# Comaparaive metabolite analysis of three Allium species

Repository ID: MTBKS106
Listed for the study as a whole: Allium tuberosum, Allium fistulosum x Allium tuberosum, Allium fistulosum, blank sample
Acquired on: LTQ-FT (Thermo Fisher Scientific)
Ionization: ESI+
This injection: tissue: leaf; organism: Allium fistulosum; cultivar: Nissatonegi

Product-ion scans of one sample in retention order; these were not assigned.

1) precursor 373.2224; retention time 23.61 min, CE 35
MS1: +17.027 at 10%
strong (>30%): 357.028 355.059
medium (5-30%): 364.430 355.923 346.216 341.330 331.124 329.376 328.664 326.871 313.199 283.321 211.206 164.112 135.079
weak (<5%): 324.218 314.826 289.016

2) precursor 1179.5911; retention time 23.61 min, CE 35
strong (>30%): 1161.403 1155.823 1152.886 1023.670
medium (5-30%): 1097.916 1076.302 1063.851 1028.635 1016.799 1012.620 1003.189 994.477 972.411 779.290 628.735 469.031 437.007 341.058

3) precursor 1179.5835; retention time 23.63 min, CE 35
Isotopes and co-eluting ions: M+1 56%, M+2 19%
strong (>30%): 1161.963 1158.320 1156.864 1147.705 1143.926 1135.644 1033.193 1017.205 910.495 875.784 800.879 577.231
medium (5-30%): 971.534 740.389 723.378 687.328 615.461 481.739

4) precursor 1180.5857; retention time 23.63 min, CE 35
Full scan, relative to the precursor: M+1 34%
strong (>30%): 1156.440 1151.026 1051.837 1024.547 1017.503 517.298 512.424
medium (5-30%): 1162.794 1116.072 824.592 722.994 686.131 577.207 556.266 547.986 537.872

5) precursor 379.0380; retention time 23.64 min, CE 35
strong (>30%): 310.947 309.953

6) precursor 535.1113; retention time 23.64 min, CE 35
strong (>30%): 398.061 396.928 349.170 348.086
medium (5-30%): 519.087 516.997 406.106 404.865 308.054 307.065 219.120
weak (<5%): 517.986 515.920 504.000 502.001 488.049 442.947 337.039

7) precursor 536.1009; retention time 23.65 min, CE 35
strong (>30%): 399.064 396.948 350.201 348.115
medium (5-30%): 517.924 517.114 463.070 406.999 406.380 398.083 349.158 307.049 219.127
weak (<5%): 519.884 464.170 391.074 309.134 202.045

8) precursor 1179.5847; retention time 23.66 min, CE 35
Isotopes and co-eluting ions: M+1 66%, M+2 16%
strong (>30%): 1161.800 1156.084 1125.106 1023.908 902.198 854.209 449.370
medium (5-30%): 1077.603 819.080 783.336 739.525 570.455 503.133 464.325

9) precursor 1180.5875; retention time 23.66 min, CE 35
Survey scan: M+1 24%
strong (>30%): 1161.861 1147.138 1069.622 1035.205
medium (5-30%): 1033.663 1018.334 1003.058 919.619 806.171 638.420 578.499 393.292

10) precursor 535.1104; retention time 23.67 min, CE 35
strong (>30%): 397.928 396.925 349.151 348.160
medium (5-30%): 519.119 516.889 515.807 406.027 404.947 308.029 307.085 219.170
weak (<5%): 517.979 503.970 502.969 501.897 220.155 179.126

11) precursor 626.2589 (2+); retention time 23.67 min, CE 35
strong (>30%): 607.320 544.291 535.853 535.159
medium (5-30%): 608.236 471.106 414.310 413.276 395.237 381.199
weak (<5%): 616.459 598.463 593.305 552.135 472.332 463.793 462.368 415.333

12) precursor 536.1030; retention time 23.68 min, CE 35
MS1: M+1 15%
strong (>30%): 399.036 396.997 350.150 348.139
medium (5-30%): 517.964 398.137 349.238 309.050 307.053 219.086
weak (<5%): 517.138 463.168 445.992 406.894 405.965 396.392 221.133 179.156

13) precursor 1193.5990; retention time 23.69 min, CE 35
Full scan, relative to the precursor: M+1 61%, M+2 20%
strong (>30%): 1127.311 1104.173 1053.755 999.024
medium (5-30%): 1157.615

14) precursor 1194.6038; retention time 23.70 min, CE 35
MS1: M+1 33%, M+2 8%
strong (>30%): 1031.019 723.059 577.267 433.114 415.206
medium (5-30%): 1032.278 1014.542 1012.494 885.109 833.180 739.572 705.456 687.439 669.467 573.304 557.279 543.463 525.093

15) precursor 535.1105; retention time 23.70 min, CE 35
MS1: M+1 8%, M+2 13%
strong (>30%): 398.013 349.069 348.099
medium (5-30%): 517.048 406.055 405.001 397.012 308.083 307.073 219.152
weak (<5%): 518.811 516.376 515.751 503.088 502.015 488.038 330.123 220.170

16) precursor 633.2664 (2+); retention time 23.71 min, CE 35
strong (>30%): 543.303 504.095 502.977
medium (5-30%): 615.216 614.336 586.767 572.382 559.670 557.856 542.445 469.529 414.034 413.040 325.171
weak (<5%): 617.915 544.257 525.412 468.020

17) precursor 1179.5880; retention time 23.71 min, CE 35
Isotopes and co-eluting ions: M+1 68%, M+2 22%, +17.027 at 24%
strong (>30%): 1161.546 1151.538 1006.490 981.285 960.548 680.716 576.074
medium (5-30%): 1119.128 1100.681 1033.632 985.229 933.428 919.055 793.527 702.239 638.375 608.247 436.822

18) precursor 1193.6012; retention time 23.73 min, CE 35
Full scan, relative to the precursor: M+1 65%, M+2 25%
strong (>30%): 855.310

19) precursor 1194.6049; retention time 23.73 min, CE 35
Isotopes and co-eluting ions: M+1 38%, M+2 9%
strong (>30%): 1031.438 739.166 723.219 577.235 415.314 397.289
medium (5-30%): 1157.257 1030.691 1012.947 885.271 869.335 831.303 705.134 687.570 669.314 561.192 543.241 433.399

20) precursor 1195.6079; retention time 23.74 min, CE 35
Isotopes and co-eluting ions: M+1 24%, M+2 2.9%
strong (>30%): 1167.941 1148.038 995.899 900.952 863.343 579.411
medium (5-30%): 886.512 852.140 578.399 576.934 439.162

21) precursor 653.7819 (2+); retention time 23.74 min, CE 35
strong (>30%): 635.195 607.276 477.145
medium (5-30%): 1091.495 636.016 630.170 609.133 606.150 580.308 575.910 572.244 563.096 558.742 525.087 491.933 478.289 370.015 287.024

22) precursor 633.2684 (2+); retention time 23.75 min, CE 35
strong (>30%): 615.251 504.045 503.031
medium (5-30%): 614.238 558.047 544.038 542.891 413.941 412.981
weak (<5%): 811.791 617.757 545.138 528.899 524.845 470.288 467.235 219.960 219.117

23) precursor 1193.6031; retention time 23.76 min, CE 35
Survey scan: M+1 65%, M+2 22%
strong (>30%): 1173.173 1103.268 965.937 855.234 847.729 711.345 484.915
medium (5-30%): 823.816 341.996

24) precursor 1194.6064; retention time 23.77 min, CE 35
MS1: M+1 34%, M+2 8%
strong (>30%): 1031.304 1013.171 884.927 577.315 415.280
medium (5-30%): 1157.469 1032.154 851.280 739.559 738.945 723.115 707.486 561.875 559.193 525.433 507.208 397.401 379.378

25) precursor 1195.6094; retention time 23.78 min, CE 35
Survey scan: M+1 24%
strong (>30%): 1032.975 935.701 899.088 890.772 857.347 856.017 537.267 518.121 358.318
medium (5-30%): 851.204

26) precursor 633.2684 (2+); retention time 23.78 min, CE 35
strong (>30%): 504.029 502.926
medium (5-30%): 615.305 614.379 607.568 596.475 558.015 542.877 542.103 469.940 454.996 414.175 413.003
weak (<5%): 597.292 581.204 451.253 432.770 398.371

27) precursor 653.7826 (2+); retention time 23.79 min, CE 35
strong (>30%): 477.126
medium (5-30%): 636.219 635.253 607.268 606.354 560.815 553.427 549.153 547.063 518.911 478.042 476.356 461.188 442.276 410.174 403.149 370.150 287.132

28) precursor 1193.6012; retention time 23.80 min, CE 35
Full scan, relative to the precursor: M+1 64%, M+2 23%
strong (>30%): 1171.039 1016.960 987.568 902.364 897.194 855.007

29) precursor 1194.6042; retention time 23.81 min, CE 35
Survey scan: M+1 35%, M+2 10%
strong (>30%): 1031.147 723.218 577.244
medium (5-30%): 1132.595 1047.312 1032.133 886.302 855.030 739.464 724.413 721.339 705.451 543.486 519.833 517.200 415.334 397.289 392.890

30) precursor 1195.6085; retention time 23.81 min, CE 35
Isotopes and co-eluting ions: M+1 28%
strong (>30%): 1049.248 1032.949 1017.030 857.071 856.285 827.442 818.436 811.027 810.328 519.070 407.426
medium (5-30%): 1033.594 885.858 836.265 797.405 722.913 571.115 541.336

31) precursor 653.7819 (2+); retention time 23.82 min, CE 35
strong (>30%): 478.168 477.027
medium (5-30%): 636.220 635.087 607.396 561.001 524.951
weak (<5%): 609.273 608.626 595.243 572.333 559.722 558.947 491.453 490.377 448.972 403.048 370.121

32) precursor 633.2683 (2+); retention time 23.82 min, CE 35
strong (>30%): 615.222 558.040 543.192 504.039 503.207 414.113
medium (5-30%): 735.211 614.250 543.951 542.564 415.150 412.922 289.996 251.084 218.945
weak (<5%): 470.098 395.123 308.293

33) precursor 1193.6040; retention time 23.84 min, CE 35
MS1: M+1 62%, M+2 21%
strong (>30%): 1134.374 1031.080 1016.989 936.712 855.047 753.004 731.442 601.380 424.935
medium (5-30%): 1149.574 1047.131 897.115 681.440 629.327 568.736 563.141 544.095 517.115

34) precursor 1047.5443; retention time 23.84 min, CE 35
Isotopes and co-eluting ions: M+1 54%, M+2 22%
strong (>30%): 415.249
medium (5-30%): 884.993 723.202 577.278 397.300
weak (<5%): 1011.309 883.311 866.980 739.130 705.202 559.307 543.356 541.447 525.100 470.808 413.229 379.283 309.163

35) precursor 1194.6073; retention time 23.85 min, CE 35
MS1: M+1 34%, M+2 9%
strong (>30%): 1157.416 1031.991 1031.086 885.055 856.025 732.214 723.041 672.522 591.348 577.315 561.755 415.499 397.448
medium (5-30%): 929.785 817.222 705.388 643.473 631.303

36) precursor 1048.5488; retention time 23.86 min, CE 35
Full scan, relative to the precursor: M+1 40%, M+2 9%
strong (>30%): 577.215 416.294 415.195
medium (5-30%): 578.246 398.309 397.359
weak (<5%): 1012.453 886.111 884.931 739.542 724.354 723.091 561.300 560.223 559.334 544.429 379.283 309.012

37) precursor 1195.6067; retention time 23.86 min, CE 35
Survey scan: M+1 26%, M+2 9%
strong (>30%): 1150.506 1141.395 1032.130 977.593 870.306 857.318 816.190 578.352 544.405 433.309 416.175 415.320
medium (5-30%): 1176.741 1156.997 1013.134 884.165 722.988 720.133

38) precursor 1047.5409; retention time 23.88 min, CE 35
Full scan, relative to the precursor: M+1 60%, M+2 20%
strong (>30%): 415.331
medium (5-30%): 577.282 397.262
weak (<5%): 1011.102 1004.734 885.172 884.434 867.285 738.910 723.053 687.448 669.347 561.400 559.461 541.323 413.077 411.174 379.395

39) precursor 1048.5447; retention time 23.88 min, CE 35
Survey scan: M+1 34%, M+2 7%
strong (>30%): 416.239 415.213
medium (5-30%): 886.027 740.321 724.338 578.298 577.271 560.342 398.326 397.159
weak (<5%): 1012.386 739.210 723.463 704.301 579.742 559.154 413.295 309.186

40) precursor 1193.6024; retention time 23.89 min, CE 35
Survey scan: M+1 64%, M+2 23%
strong (>30%): 1031.288 855.367
medium (5-30%): 800.039

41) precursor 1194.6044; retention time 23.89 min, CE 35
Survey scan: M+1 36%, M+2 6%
strong (>30%): 1047.394 1032.061 1030.992 577.522 559.481 415.474
medium (5-30%): 898.169 885.513 864.416 856.234 851.172 815.320 810.767 723.120 720.840 713.564 570.174 442.949

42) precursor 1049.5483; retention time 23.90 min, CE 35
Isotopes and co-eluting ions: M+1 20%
strong (>30%): 723.823 579.227 417.314 416.302 415.354 397.278
medium (5-30%): 968.475 886.867 886.073 689.627 578.363 577.381 560.856 414.438 398.280 380.339 320.304 307.006

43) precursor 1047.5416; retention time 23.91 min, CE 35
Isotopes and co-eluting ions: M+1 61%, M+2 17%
strong (>30%): 415.328 397.212
medium (5-30%): 885.323 739.120 577.251 470.321
weak (<5%): 1029.181 1011.475 1008.996 979.855 723.289 705.182 576.624 561.400 559.392 507.530 469.373 379.247

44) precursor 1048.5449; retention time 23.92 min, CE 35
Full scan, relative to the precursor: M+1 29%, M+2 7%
strong (>30%): 415.220
medium (5-30%): 723.235 577.209 559.344 544.151 416.234 397.212 308.995
weak (<5%): 1021.292 886.057 884.422 705.504 578.176 560.364 543.089 541.204 398.300 379.381

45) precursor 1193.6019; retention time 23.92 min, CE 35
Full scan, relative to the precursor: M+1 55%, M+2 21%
strong (>30%): 1144.947 1139.876 883.195 867.357 736.029 728.408 629.324

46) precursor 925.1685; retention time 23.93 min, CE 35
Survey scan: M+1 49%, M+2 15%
strong (>30%): 909.560 905.880 896.512 892.083 889.211 824.214 819.376 809.357 805.411 797.984 753.639 593.526 521.087 471.108
medium (5-30%): 713.519 699.938 463.981 419.501

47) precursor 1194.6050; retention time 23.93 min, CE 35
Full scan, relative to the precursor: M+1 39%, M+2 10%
strong (>30%): 1159.559 1032.019 1031.148 928.305 874.705 855.867 702.658 575.274 415.261
medium (5-30%): 835.689 695.966 442.715

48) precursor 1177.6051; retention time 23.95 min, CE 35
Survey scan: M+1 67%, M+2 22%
strong (>30%): 1160.529 1087.518 1048.291 1045.517 979.109 885.307 740.376 723.098 529.149
medium (5-30%): 1079.030 550.771 542.945

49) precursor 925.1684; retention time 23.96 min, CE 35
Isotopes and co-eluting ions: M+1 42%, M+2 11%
strong (>30%): 908.293 907.526 906.481 892.518 848.059 835.961 827.390 794.374 762.468 761.846 742.685 693.800 672.404 583.952 551.400 549.846 462.839 355.335

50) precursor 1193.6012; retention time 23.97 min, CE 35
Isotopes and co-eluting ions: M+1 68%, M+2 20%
strong (>30%): 1098.949 925.415 830.327
medium (5-30%): 1157.430 1149.417 1063.971 987.034 910.120 732.530 693.300 450.275 413.188

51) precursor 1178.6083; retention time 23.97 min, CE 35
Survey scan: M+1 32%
strong (>30%): 1015.081 885.131 723.345 577.204 415.282
medium (5-30%): 1141.312 1031.172 995.548 961.589 869.269 833.442 832.473 721.336 689.502 687.497 686.770 579.824 561.174

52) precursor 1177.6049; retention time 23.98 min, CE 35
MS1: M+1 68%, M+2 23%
strong (>30%): 1162.944 1138.037 1135.442 869.472 820.824 723.136 415.121 395.391
medium (5-30%): 868.821 747.474

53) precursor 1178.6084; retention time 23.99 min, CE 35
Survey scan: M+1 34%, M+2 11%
strong (>30%): 885.248 723.138 577.332 415.168
medium (5-30%): 1145.718 997.480 869.332 815.267 814.632 716.013 686.609 589.288 578.698 573.073 563.008 560.830 559.520 397.240

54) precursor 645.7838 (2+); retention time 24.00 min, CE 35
strong (>30%): 627.173 613.456 609.306 475.333 436.131 433.308 383.036
medium (5-30%): 780.725 603.376 556.154 523.186 506.609 492.030 489.012 383.961 372.223 361.001 195.520

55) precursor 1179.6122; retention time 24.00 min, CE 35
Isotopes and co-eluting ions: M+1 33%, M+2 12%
strong (>30%): 1139.712 1033.600 1018.256 940.427 898.542 897.272 725.254 724.629 578.352 499.208
medium (5-30%): 1154.738 977.257 920.774 870.457 752.391 577.424 417.191 414.782

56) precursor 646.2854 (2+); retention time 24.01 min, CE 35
strong (>30%): 967.330 813.790 628.150 627.390 555.916 535.481 530.934 525.564 436.365 433.334 361.841
medium (5-30%): 664.193 630.664 523.234 497.248 374.362 360.183 211.855

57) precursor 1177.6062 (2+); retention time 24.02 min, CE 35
strong (>30%): 1270.666 869.195
medium (5-30%): 1362.487 1111.048 957.504 849.354 723.675 669.399
weak (<5%): 1141.299

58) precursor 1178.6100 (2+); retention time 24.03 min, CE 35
strong (>30%): 885.209 869.188 723.318 577.178 415.343
medium (5-30%): 1123.562 1031.157 997.135 849.323 832.985 739.300 721.627 705.050 687.261 579.273 561.223 525.194 397.298

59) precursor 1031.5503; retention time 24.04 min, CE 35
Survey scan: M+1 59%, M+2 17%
strong (>30%): 869.429 415.291
medium (5-30%): 868.716 725.143 723.372 577.261 397.361
weak (<5%): 885.110 851.460 739.060 705.320 687.277 561.188 559.344 543.270 541.377 433.181 379.372

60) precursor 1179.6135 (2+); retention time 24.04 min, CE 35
strong (>30%): 1588.332 1458.452 1166.616 1161.724 1156.341 1097.364 1029.847 731.120 723.644 700.291 578.411
medium (5-30%): 1155.693 1050.687 1036.746 817.483 739.888 619.222 561.282
